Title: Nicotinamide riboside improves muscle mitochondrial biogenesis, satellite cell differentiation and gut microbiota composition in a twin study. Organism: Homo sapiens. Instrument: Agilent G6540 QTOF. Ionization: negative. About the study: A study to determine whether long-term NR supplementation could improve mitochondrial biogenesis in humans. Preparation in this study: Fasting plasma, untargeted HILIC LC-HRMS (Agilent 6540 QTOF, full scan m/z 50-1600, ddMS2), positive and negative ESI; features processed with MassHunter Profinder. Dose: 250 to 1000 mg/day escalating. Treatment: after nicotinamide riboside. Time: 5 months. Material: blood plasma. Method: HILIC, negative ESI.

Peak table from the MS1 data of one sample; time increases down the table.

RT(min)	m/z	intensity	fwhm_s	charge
5.18	346.996	1.0e3	7	-
5.18	192.991	9.8e2	10	-
5.18	472.993	9.7e2	4	-
5.18	514.999	8.7e2	24	-
5.18	687.003	8.4e2	34	-
5.18	590.993	8.1e2	14	-
5.19	344.985	1.3e3	17	-
5.19	547.002	9.3e2	31	-
5.19	102.956	8.8e2	7	-
5.19	661.003	8.6e2	20	-
5.20	440.996	1.2e3	48	-
5.20	616.999	1.0e3	26	-
5.20	423.000	9.5e2	7	-
5.20	666.999	8.2e2	52	-
5.21	312.992	9.7e2	22	-
5.21	512.997	9.1e2	20	-
5.21	508.994	8.2e2	10	-
5.22	523.001	1.1e3	14	-
5.22	318.993	1.0e3	9	-
5.22	286.997	9.7e2	3	-
5.22	442.995	9.3e2	24	-
5.22	190.994	8.7e2	19	-
5.23	537.003	8.4e2	10	-
5.25	316.042	1.1e3	2	-
5.25	727.002	9.7e2	17	-
5.25	712.995	9.6e2	24	-
5.25	555.001	9.6e2	36	-
5.25	487.003	8.9e2	9	-
5.25	252.994	8.7e2	7	-
5.25	629.000	8.4e2	4	-
5.25	378.995	8.0e2	4	-
5.26	500.997	1.1e3	29	-
5.26	338.995	1.1e3	28	-
5.26	218.991	1.0e3	11	-
5.26	240.995	9.8e2	5	-
5.26	691.000	9.4e2	8	-
5.26	598.999	9.0e2	23	-
5.26	699.002	8.7e2	39	-
5.26	449.000	8.6e2	16	-
5.26	1001.014	8.2e2	9	-
5.27	336.993	1.1e3	14	-
5.27	582.994	1.1e3	14	-
5.27	520.996	9.6e2	17	-
5.27	424.993	9.5e2	17	-
5.27	580.999	9.2e2	21	-
5.27	544.993	8.9e2	6	-
5.27	314.990	8.6e2	34	-
5.27	594.992	8.4e2	17	-
5.28	472.998	1.2e3	28	-
5.28	501.003	1.2e3	6	-
5.28	105.019	1.1e3	11	-
5.28	458.988	1.0e3	5	-
5.28	400.997	9.8e2	29	-
5.28	180.985	9.8e2	5	-
5.28	681.005	9.5e2	10	-
5.28	474.996	8.7e2	20	-
5.28	454.998	8.6e2	12	-
5.29	458.993	1.1e3	32	-
5.29	518.999	9.7e2	13	-
5.29	291.004	9.2e2	6	-
5.29	362.991	8.2e2	15	-
5.30	412.991	1.0e3	16	-
5.30	637.002	9.3e2	12	-
5.30	254.989	9.3e2	23	-
5.30	366.997	9.2e2	13	-
5.30	572.995	8.8e2	28	-
5.30	334.990	8.1e2	7	-
5.31	587.003	1.0e3	18	-
5.31	432.996	9.7e2	38	-
5.31	707.006	9.7e2	6	-
5.31	648.993	9.5e2	9	-
5.31	384.993	9.5e2	9	-
5.31	859.009	9.5e2	10	-
5.31	222.984	9.1e2	7	-
5.31	354.993	9.1e2	13	-
5.31	605.000	8.3e2	18	-
5.31	510.994	8.1e2	19	-
5.32	262.991	1.0e3	21	-
5.32	298.993	1.0e3	5	-
5.32	274.996	9.9e2	14	-
5.32	388.995	9.4e2	13	-
5.32	416.999	9.3e2	42	-
5.32	348.991	9.0e2	29	-
5.32	330.984	8.5e2	13	-
5.32	644.988	8.2e2	3	-
5.33	444.981	1.2e3	13	-
5.33	280.985	1.2e3	8	-
5.33	344.988	1.2e3	4	-
5.33	494.976	1.0e3	7	-
5.33	674.994	9.2e2	6	-
5.33	508.988	8.5e2	7	-
5.34	325.054	1.2e3	4	-
5.34	390.994	1.1e3	3	-
5.34	564.995	1.0e3	22	-
5.34	422.997	1.0e3	6	-
5.34	94.995	1.0e3	17	-
5.34	382.999	9.4e2	29	-
5.34	538.995	9.3e2	23	-
5.34	242.989	9.1e2	18	-
5.34	671.001	8.9e2	3	-
5.34	470.996	8.9e2	34	-
5.34	131.035	8.8e2	9	-
5.34	630.993	8.2e2	10	-
5.34	578.994	8.0e2	12	-
5.35	304.988	1.1e3	13	-
5.35	346.996	1.1e3	8	-
5.35	218.989	1.1e3	31	-
5.35	484.999	9.9e2	22	-
5.35	149.045	9.4e2	13	-
5.35	490.999	9.0e2	4	-
5.35	540.996	9.0e2	27	-
5.36	334.995	1.1e3	6	-
5.36	430.992	9.3e2	7	-
5.36	583.005	9.3e2	7	-
5.36	474.992	8.9e2	4	-
5.36	522.995	8.6e2	14	-
5.36	747.002	8.3e2	61	-
5.36	569.003	8.1e2	9	-
5.36	212.996	8.0e2	12	-
5.37	288.999	9.7e2	16	-
5.37	438.996	9.6e2	25	-
5.37	585.000	9.1e2	26	-
5.37	312.994	8.5e2	4	-
5.37	517.000	8.1e2	20	-
5.38	394.987	1.2e3	6	-
5.38	482.997	1.1e3	34	-
5.38	502.998	9.6e2	31	-
5.38	421.000	9.5e2	27	-
5.38	118.993	9.2e2	23	-
5.38	456.991	9.2e2	12	-
5.38	512.998	8.3e2	7	-
5.38	307.080	8.1e2	7	-
5.39	71.014	1.2e3	13	-
5.39	426.988	1.2e3	7	-
5.39	368.110	1.1e3	12	-
5.39	61.988	9.7e2	14	-
5.39	370.998	9.5e2	26	-
5.39	386.997	8.9e2	14	-
5.39	466.990	8.9e2	8	-
5.39	533.001	8.7e2	6	-
5.39	478.996	8.6e2	32	-
5.39	348.996	8.0e2	11	-
5.40	562.996	1.0e3	14	-
5.40	665.003	9.8e2	13	-
5.40	597.000	9.8e2	30	-
5.40	286.990	9.4e2	10	-
5.40	228.991	9.2e2	20	-
5.40	622.999	8.3e2	26	-
5.41	292.990	9.9e2	6	-
5.41	295.055	9.6e2	12	-
5.41	384.996	9.6e2	4	-
5.41	603.002	8.7e2	4	-
5.41	737.001	8.5e2	29	-
5.42	376.990	1.2e3	37	-
5.42	418.993	1.1e3	48	-
5.42	551.000	9.4e2	4	-
5.42	374.995	8.8e2	4	-
5.42	339.001	8.3e2	7	-
5.42	382.998	8.0e2	22	-
5.43	504.999	1.2e3	20	-
5.43	450.994	9.1e2	8	-
5.43	396.994	8.5e2	14	-
5.43	651.005	8.4e2	6	-
5.43	414.994	8.0e2	6	-
5.44	325.056	1.3e3	20	-
5.44	180.989	1.1e3	9	-
5.44	322.995	1.1e3	13	-
5.44	520.996	8.9e2	15	-
5.44	632.999	8.7e2	35	-
5.44	564.998	8.6e2	17	-
5.44	352.992	8.4e2	10	-
5.44	316.987	8.4e2	9	-
5.45	340.997	1.2e3	6	-
5.45	344.983	1.2e3	7	-
5.45	567.006	1.1e3	9	-
5.45	406.998	1.1e3	7	-
5.45	366.994	1.0e3	6	-
5.45	544.992	9.9e2	7	-
5.45	488.993	9.3e2	13	-
5.45	646.999	9.1e2	24	-
5.45	498.996	8.7e2	9	-
5.45	492.990	8.5e2	7	-
5.45	380.995	8.3e2	17	-
5.46	373.002	1.0e3	6	-
5.46	455.003	9.4e2	5	-
5.47	423.002	1.0e3	12	-
5.47	490.993	9.4e2	13	-
5.47	464.996	8.8e2	28	-
5.47	298.996	8.7e2	6	-
5.47	458.992	8.3e2	5	-
5.47	372.996	8.0e2	9	-
5.49	778.995	8.2e2	13	-
5.50	338.994	8.6e2	5	-
5.51	452.999	9.2e2	10	-
5.51	534.995	8.9e2	14	-
5.51	208.985	8.6e2	11	-
5.52	262.994	8.7e2	26	-
5.55	292.986	9.5e2	9	-
5.57	388.997	8.5e2	11	-
5.58	368.992	9.5e2	15	-
